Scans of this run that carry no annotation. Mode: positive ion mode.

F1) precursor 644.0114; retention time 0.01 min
strong (>30%): 602.0264 644.0109
medium (5-30%): 297.4814 582.0062

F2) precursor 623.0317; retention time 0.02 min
strong (>30%): 477.9860 540.0033 623.0314
medium (5-30%): 289.9315 331.9441 351.9511 393.9643 413.9712 415.9670 455.9842 475.9903 541.0047 558.0143
weak (<5%): 457.9793 478.9842

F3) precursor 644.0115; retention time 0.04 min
strong (>30%): 602.0236 644.0081
medium (5-30%): 603.0231 637.9868 639.9684

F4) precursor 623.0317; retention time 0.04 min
strong (>30%): 477.9848 540.0037 623.0317
medium (5-30%): 289.9319 331.9440 351.9500 393.9635 413.9709 415.9663 455.9839 475.9893 541.0057 558.0140
weak (<5%): 457.9773 478.9842

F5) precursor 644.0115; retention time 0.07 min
strong (>30%): 602.0228 644.0099
medium (5-30%): 307.4792 603.0183

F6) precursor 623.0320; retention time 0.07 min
strong (>30%): 477.9862 540.0041 623.0318
medium (5-30%): 289.9320 331.9445 351.9517 393.9644 413.9724 415.9668 455.9832 457.9773 475.9905 541.0059 558.0149
weak (<5%): 353.9452 373.9593

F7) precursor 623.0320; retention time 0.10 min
strong (>30%): 477.9859 540.0038 623.0312
medium (5-30%): 289.9312 331.9443 351.9519 393.9634 413.9706 415.9662 455.9832 475.9913 541.0055 558.0148
weak (<5%): 290.9147 333.9396 353.9471 457.9824

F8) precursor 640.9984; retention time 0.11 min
strong (>30%): 602.0171
medium (5-30%): 540.0064 622.0306 640.9967

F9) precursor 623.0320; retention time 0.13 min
strong (>30%): 477.9851 540.0041 623.0314
medium (5-30%): 289.9310 331.9448 351.9516 393.9644 413.9705 415.9668 455.9829 475.9904 541.0063 558.0150
weak (<5%): 291.9280 457.9789

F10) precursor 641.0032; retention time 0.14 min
strong (>30%): 602.0205
medium (5-30%): 603.0164

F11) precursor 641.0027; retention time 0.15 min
strong (>30%): 602.0234
medium (5-30%): 603.0253

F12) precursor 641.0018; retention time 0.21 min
strong (>30%): 602.0214
medium (5-30%): 541.9985 622.0396

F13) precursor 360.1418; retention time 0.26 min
strong (>30%): 84.9978 96.9995 127.0139 145.0263
medium (5-30%): 69.0002 81.0023 91.0094 99.0150 109.0010 115.0118 163.0389 164.0394 187.0347 205.0501
weak (<5%): 133.0170

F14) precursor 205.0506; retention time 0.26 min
strong (>30%): 84.9976
medium (5-30%): 84.0503 86.0009 96.0145 96.9984 98.0307 114.0286 118.0596 122.9836 138.0311 142.0640 144.0784
weak (<5%): 94.9831 100.0469 126.0308 128.0448 146.0571

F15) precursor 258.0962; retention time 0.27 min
strong (>30%): 104.0790 124.0136 124.9745 184.0538
medium (5-30%): 86.0659 98.9557 166.0412
weak (<5%): 125.0166 258.0952

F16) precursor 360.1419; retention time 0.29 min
strong (>30%): 84.9978 96.9990 109.0005 127.0139 145.0256 187.0367
medium (5-30%): 68.9996 81.0019 87.0141 91.0090 99.0159 103.0103 115.0112 118.0600 126.0004 133.0175 141.0084 146.0315 150.0125 156.0150 163.0389 164.0406 169.0212 172.0281 175.0363 177.0204 178.0294 181.9877 185.0222 205.0515 206.0234 206.0503 209.0323 224.9917 251.0292
weak (<5%): 85.9991

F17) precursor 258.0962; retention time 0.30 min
strong (>30%): 124.0140 124.9749 184.0538
medium (5-30%): 86.0663 98.9553 104.0790 125.0175 130.9748 148.9870 166.0402
weak (<5%): 80.0186 96.0155 109.0026 112.0242 118.0580 144.0811 171.0431

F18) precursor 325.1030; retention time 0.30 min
strong (>30%): 84.9977 175.0371
medium (5-30%): 68.9999 96.9998 99.0153 109.0013 118.0582 127.0140 130.0254 145.0267
weak (<5%): 81.0041 84.0142 139.0141 191.0038 237.0142

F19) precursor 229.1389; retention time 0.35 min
strong (>30%): 142.0628 229.1392
medium (5-30%): 70.0326 96.0520 114.0299 124.0511 138.0323
weak (<5%): 84.0504 116.0432 143.0686

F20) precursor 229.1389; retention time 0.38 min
strong (>30%): 142.0631 229.1388
medium (5-30%): 70.0318 84.0506 114.0285 124.0501 143.0661
weak (<5%): 116.0451

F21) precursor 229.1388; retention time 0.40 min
strong (>30%): 142.0625 229.1390
medium (5-30%): 70.0325 96.0515 114.0281 114.0639 116.0446 143.0664
weak (<5%): 124.0490

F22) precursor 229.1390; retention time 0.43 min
strong (>30%): 142.0628 229.1384
medium (5-30%): 70.0316 114.0279 114.0658 124.0498 170.0614
weak (<5%): 71.0354 96.0509 116.0444 167.0455

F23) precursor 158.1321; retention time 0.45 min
strong (>30%): 98.0673 140.1191
medium (5-30%): 79.0209 81.0388 99.0734 106.9610 141.1217 158.1321

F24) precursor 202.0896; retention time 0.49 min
strong (>30%): 119.9816 163.9767 181.9888
medium (5-30%): 84.0135 91.0248 92.9687 96.0156 97.0006 102.0280 107.0225 138.9773 142.0661 176.9650 182.9739 182.9919 199.9977
weak (<5%): 71.8957 107.0570

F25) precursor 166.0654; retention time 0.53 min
strong (>30%): 103.0262 120.0547
medium (5-30%): 91.0244 93.0400 104.0291 121.0577
weak (<5%): 79.0218

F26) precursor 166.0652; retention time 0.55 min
strong (>30%): 103.0262 120.0548
medium (5-30%): 79.0227 91.0246 93.0401 104.0295 121.0582
weak (<5%): 77.0066

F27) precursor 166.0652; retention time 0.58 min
strong (>30%): 103.0265 120.0546
medium (5-30%): 79.0230 91.0245 93.0396 104.0294 121.0581

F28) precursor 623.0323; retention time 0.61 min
strong (>30%): 477.9854 540.0043 623.0319
medium (5-30%): 289.9317 331.9447 351.9518 393.9647 413.9701 415.9653 455.9833 457.9789 475.9908 541.0061 558.0150
weak (<5%): 269.9238 287.9359 290.9159 291.9276 311.9368 329.9474 353.9473 373.9567 395.9604

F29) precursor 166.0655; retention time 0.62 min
strong (>30%): 103.0259 120.0549
medium (5-30%): 77.0076 79.0224 84.9273 91.0254 93.0398 102.0184 104.0323 118.0393
weak (<5%): 95.0191

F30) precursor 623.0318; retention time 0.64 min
strong (>30%): 477.9857 540.0045 623.0317
medium (5-30%): 289.9319 331.9441 351.9515 393.9632 413.9701 415.9670 455.9828 457.9789 475.9912 541.0061 558.0158
weak (<5%): 269.9246 287.9358 291.9271 329.9488 352.9362 353.9476 373.9569 395.9596 478.9834

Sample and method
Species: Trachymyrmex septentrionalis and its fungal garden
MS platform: impact HD
Run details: material: fungus garden; latitude and longitude as deposited: 34.59 N, 78.45 W; extract: dichloromethane:methanol 2:1
Dataset: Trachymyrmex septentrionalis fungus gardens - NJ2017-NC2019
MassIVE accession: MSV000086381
